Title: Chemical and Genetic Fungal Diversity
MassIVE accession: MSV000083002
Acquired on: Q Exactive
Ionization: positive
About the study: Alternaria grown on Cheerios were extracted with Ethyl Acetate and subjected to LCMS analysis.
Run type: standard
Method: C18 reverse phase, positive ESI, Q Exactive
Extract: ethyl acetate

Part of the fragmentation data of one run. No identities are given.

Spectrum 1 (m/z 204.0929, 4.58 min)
mass: 204.092; 190.077; 202.077; 139.982; 189.068
INTENSITY: 100; 4; 2; 2; 1

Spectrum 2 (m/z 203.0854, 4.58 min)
mass: 203.085; 139.982; 166.094
INTENSITY: 100; 1; 1

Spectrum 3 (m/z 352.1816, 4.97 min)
mass: 279.093; 74.096; 280.096; 219.057
INTENSITY: 100; 76; 12; 4
